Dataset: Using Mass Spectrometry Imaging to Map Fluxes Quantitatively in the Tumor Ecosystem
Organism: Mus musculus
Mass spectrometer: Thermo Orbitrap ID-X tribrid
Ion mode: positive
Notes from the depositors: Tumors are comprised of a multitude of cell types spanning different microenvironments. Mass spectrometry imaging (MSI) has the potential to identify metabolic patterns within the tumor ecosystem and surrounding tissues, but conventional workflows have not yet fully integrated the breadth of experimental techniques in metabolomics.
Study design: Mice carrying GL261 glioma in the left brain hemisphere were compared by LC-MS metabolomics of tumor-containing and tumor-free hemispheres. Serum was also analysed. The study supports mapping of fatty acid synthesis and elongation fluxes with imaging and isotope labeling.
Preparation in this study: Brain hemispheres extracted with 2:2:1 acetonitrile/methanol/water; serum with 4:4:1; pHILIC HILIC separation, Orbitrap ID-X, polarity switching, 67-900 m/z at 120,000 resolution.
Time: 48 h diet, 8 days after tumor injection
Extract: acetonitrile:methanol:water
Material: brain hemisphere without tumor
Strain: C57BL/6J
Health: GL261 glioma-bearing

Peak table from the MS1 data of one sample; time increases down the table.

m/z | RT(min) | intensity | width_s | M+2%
252.144 | 5.95 | 2.5e4 | 9 | -
84.044 | 5.95 | 1.4e4 | 7 | -
273.018 | 5.95 | 1.1e4 | 9 | -
221.103 | 5.95 | 6.6e3 | 10 | -
170.058 | 5.98 | 2.9e4 | 9 | -
103.075 | 5.98 | 9.0e3 | 13 | -
495.110 | 6.01 | 6.9e4 | 11 | -
194.085 | 6.01 | 5.5e4 | 11 | -
174.087 | 6.01 | 5.3e4 | 7 | -
245.080 | 6.01 | 5.0e4 | 9 | -
620.124 | 6.01 | 3.6e4 | 9 | -
144.066 | 6.01 | 2.9e4 | 7 | -
113.000 | 6.01 | 2.7e4 | 7 | -
114.091 | 6.01 | 1.7e4 | 13 | -
429.058 | 6.01 | 1.5e4 | 5 | -
488.044 | 6.01 | 1.0e4 | 5 | -
108.010 | 6.04 | 6.7e4 | 10 | -
127.019 | 6.04 | 4.3e4 | 7 | -
563.172 | 6.04 | 3.6e4 | 7 | -
136.059 | 6.04 | 2.9e4 | 7 | -
745.139 | 6.04 | 2.7e4 | 11 | -
87.017 | 6.04 | 2.6e4 | 9 | -
121.068 | 6.04 | 1.3e4 | 7 | -
473.085 | 6.07 | 8.1e4 | 9 | -
728.131 | 6.07 | 7.7e4 | 9 | -
603.117 | 6.07 | 7.0e4 | 12 | -
523.048 | 6.07 | 4.9e4 | 14 | -
876.110 | 6.07 | 4.8e4 | 9 | -
378.047 | 6.07 | 4.0e4 | 9 | -
365.094 | 6.10 | 4.5e4 | 10 | -
127.024 | 6.10 | 3.9e4 | 12 | -
98.984 | 6.10 | 2.9e4 | 9 | -
362.084 | 6.13 | 8.0e4 | 12 | -
127.019 | 6.13 | 6.5e4 | 9 | -
284.106 | 6.13 | 5.5e4 | 9 | -
132.092 | 6.19 | 7.3e4 | 12 | -
132.054 | 6.19 | 4.8e4 | 22 | -
93.065 | 6.24 | 8.0e4 | 12 | -
79.042 | 6.24 | 7.6e4 | 17 | -
314.100 | 6.24 | 6.8e4 | 10 | -
230.096 | 6.24 | 4.2e4 | 7 | -
132.532 | 6.24 | 4.0e4 | 15 | -
80.049 | 6.24 | 2.9e4 | 20 | -
179.048 | 6.27 | 8.2e4 | 10 | -
154.059 | 6.27 | 5.0e4 | 12 | -
104.037 | 6.27 | 5.0e4 | 8 | -
115.050 | 6.27 | 4.2e4 | 14 | -
667.127 | 6.30 | 8.1e4 | 12 | -
129.066 | 6.30 | 7.8e4 | 7 | -
132.039 | 6.30 | 7.7e4 | 12 | -
132.095 | 6.30 | 7.6e4 | 14 | -
132.113 | 6.30 | 7.6e4 | 10 | -
122.096 | 6.30 | 7.1e4 | 8 | -
132.061 | 6.30 | 6.2e4 | 12 | -
668.130 | 6.33 | 7.6e4 | 12 | -
343.165 | 6.33 | 5.4e4 | 17 | -
123.055 | 6.33 | 5.1e4 | 15 | -
131.072 | 6.33 | 4.1e4 | 7 | -
335.090 | 6.36 | 3.8e4 | 9 | -
103.058 | 6.38 | 6.9e4 | 7 | -
219.136 | 6.38 | 6.4e4 | 7 | -
217.129 | 6.38 | 4.9e4 | 9 | -
84.044 | 6.38 | 4.8e4 | 12 | -
105.084 | 6.41 | 8.2e4 | 5 | -
82.052 | 6.41 | 4.7e4 | 9 | -
171.113 | 6.41 | 3.9e4 | 14 | -
88.112 | 6.41 | 3.0e4 | 15 | -
85.047 | 6.44 | 5.3e4 | 7 | -
146.093 | 6.47 | 5.9e4 | 7 | -
301.173 | 6.47 | 5.2e4 | 7 | -
152.087 | 6.47 | 4.6e4 | 7 | -
150.106 | 6.50 | 8.2e4 | 9 | -
136.051 | 6.50 | 6.5e4 | 10 | -
102.074 | 6.50 | 5.9e4 | 7 | -
174.075 | 6.50 | 5.9e4 | 12 | -
182.075 | 6.50 | 5.8e4 | 5 | -
153.090 | 6.50 | 5.3e4 | 7 | -
149.103 | 6.50 | 4.9e4 | 7 | -
172.069 | 6.50 | 4.6e4 | 10 | -
300.169 | 6.50 | 4.5e4 | 7 | -
90.046 | 6.50 | 4.2e4 | 7 | -
299.166 | 6.50 | 3.9e4 | 7 | -
173.072 | 6.50 | 3.7e4 | 10 | -
302.176 | 6.50 | 3.4e4 | 9 | -
298.162 | 6.50 | 3.4e4 | 5 | -
303.179 | 6.50 | 2.7e4 | 7 | -
194.084 | 6.50 | 2.6e4 | 12 | -
137.071 | 6.50 | 2.5e4 | 12 | -
171.065 | 6.50 | 1.5e4 | 8 | -
73.047 | 6.53 | 8.1e4 | 8 | -
82.052 | 6.53 | 6.1e4 | 8 | -
86.060 | 6.53 | 6.0e4 | 10 | -
82.056 | 6.53 | 2.7e4 | 13 | -
86.096 | 6.53 | 2.6e4 | 8 | -
98.984 | 6.53 | 2.3e4 | 7 | -
203.085 | 6.53 | 1.6e4 | 9 | -
176.103 | 6.55 | 7.6e4 | 7 | -
70.037 | 6.55 | 4.0e4 | 5 | -
161.055 | 6.55 | 3.8e4 | 8 | -
119.044 | 6.55 | 3.6e4 | 12 | -
130.159 | 6.55 | 2.4e4 | 14 | -
389.121 | 6.55 | 1.9e4 | 8 | -
202.180 | 6.55 | 1.8e4 | 20 | -
144.065 | 6.55 | 1.7e4 | 7 | -
160.051 | 6.55 | 1.6e4 | 12 | -
162.076 | 6.58 | 7.8e4 | 10 | -
184.069 | 6.58 | 7.0e4 | 22 | -
135.048 | 6.58 | 6.4e4 | 8 | -
76.030 | 6.58 | 4.8e4 | 13 | -
98.984 | 6.58 | 4.7e4 | 12 | -
427.106 | 6.58 | 4.3e4 | 12 | -
179.065 | 6.58 | 4.1e4 | 8 | -
125.000 | 6.58 | 4.1e4 | 22 | -
120.048 | 6.58 | 3.7e4 | 8 | -
332.331 | 6.58 | 1.1e4 | 13 | -
116.071 | 6.58 | 8.8e3 | 13 | -
72.043 | 6.61 | 7.7e4 | 8 | -
164.065 | 6.61 | 7.4e4 | 8 | -
176.055 | 6.61 | 7.2e4 | 10 | -
144.982 | 6.61 | 6.3e4 | 10 | -
87.043 | 6.61 | 5.8e4 | 12 | -
86.096 | 6.61 | 5.0e4 | 10 | -
88.039 | 6.61 | 5.0e4 | 15 | -
81.048 | 6.61 | 4.2e4 | 19 | -
158.045 | 6.61 | 4.1e4 | 7 | -
83.060 | 6.61 | 3.9e4 | 12 | -
70.056 | 6.61 | 3.5e4 | 8 | -
178.062 | 6.61 | 2.8e4 | 10 | -
80.045 | 6.61 | 2.1e4 | 17 | -
69.053 | 6.61 | 1.9e4 | 7 | -
118.041 | 6.61 | 1.3e4 | 10 | -
116.034 | 6.61 | 1.3e4 | 10 | -
107.075 | 6.61 | 1.3e4 | 10 | -
71.060 | 6.64 | 6.4e4 | 12 | -
70.037 | 6.64 | 5.5e4 | 7 | -
69.034 | 6.64 | 2.4e4 | 7 | -
184.065 | 6.64 | 2.2e4 | 19 | -
304.300 | 6.64 | 1.1e4 | 47 | -
81.053 | 6.64 | 1.0e4 | 12 | -
122.096 | 6.67 | 7.0e4 | 22 | -
114.066 | 6.67 | 5.4e4 | 8 | -
275.053 | 6.67 | 4.3e4 | 12 | -
171.113 | 6.67 | 4.3e4 | 10 | -
104.037 | 6.67 | 2.9e4 | 24 | -
284.033 | 6.67 | 2.2e4 | 12 | -
161.055 | 6.67 | 2.0e4 | 7 | -
139.988 | 6.67 | 1.7e4 | 19 | -
204.057 | 6.67 | 1.5e4 | 12 | -
130.159 | 6.69 | 3.4e4 | 17 | -
194.084 | 6.69 | 2.9e4 | 12 | -
190.107 | 6.69 | 1.3e4 | 10 | -
158.154 | 6.69 | 1.2e4 | 9 | -
123.964 | 6.69 | 5.9e3 | 9 | -
768.122 | 6.72 | 7.8e4 | 10 | -
212.092 | 6.72 | 4.9e4 | 22 | -
186.079 | 6.72 | 2.9e4 | 13 | -
773.139 | 6.72 | 2.4e4 | 9 | -
108.056 | 6.72 | 1.7e4 | 12 | -
114.066 | 6.75 | 8.1e4 | 134 | -
106.049 | 6.75 | 3.9e4 | 9 | -
116.143 | 6.75 | 3.7e4 | 31 | -
120.067 | 6.75 | 2.6e4 | 11 | -
176.031 | 6.75 | 2.3e4 | 9 | -
388.128 | 6.75 | 1.2e4 | 7 | -
387.125 | 6.75 | 1.2e4 | 9 | -
261.058 | 6.75 | 9.6e3 | 18 | -
131.118 | 6.75 | 9.1e3 | 14 | -
92.032 | 6.75 | 4.7e3 | 78 | -
81.045 | 6.78 | 8.0e4 | 23 | -
88.058 | 6.78 | 5.0e4 | 22 | -
87.054 | 6.78 | 3.0e4 | 11 | -
262.046 | 6.78 | 2.9e4 | 17 | -
156.076 | 6.78 | 2.8e4 | 7 | -
121.966 | 6.78 | 2.1e4 | 21 | -
93.040 | 6.78 | 1.9e4 | 7 | -
185.070 | 6.78 | 1.9e4 | 7 | -
402.139 | 6.78 | 1.8e4 | 9 | -
203.114 | 6.78 | 1.4e4 | 9 | -
114.091 | 6.78 | 1.3e4 | 11 | -
93.045 | 6.78 | 9.8e3 | 26 | -
393.145 | 6.78 | 8.5e3 | 7 | -
390.135 | 6.78 | 5.1e3 | 9 | -
79.042 | 6.81 | 7.7e4 | 18 | -
238.045 | 6.81 | 7.4e4 | 13 | -
325.043 | 6.81 | 5.0e4 | 11 | -
88.039 | 6.81 | 4.6e4 | 7 | -
431.119 | 6.81 | 4.2e4 | 9 | -
201.062 | 6.81 | 3.6e4 | 9 | -
399.129 | 6.81 | 3.3e4 | 11 | -
109.059 | 6.81 | 3.3e4 | 9 | -
127.073 | 6.81 | 3.3e4 | 11 | -
86.096 | 6.81 | 3.2e4 | 9 | -
434.129 | 6.81 | 3.1e4 | 9 | -
231.097 | 6.81 | 3.0e4 | 9 | -
241.055 | 6.81 | 2.9e4 | 11 | -
340.028 | 6.81 | 2.1e4 | 32 | -
89.043 | 6.81 | 2.1e4 | 7 | -
249.063 | 6.81 | 2.1e4 | 18 | -
80.049 | 6.81 | 2.0e4 | 9 | -
186.080 | 6.81 | 1.9e4 | 13 | -
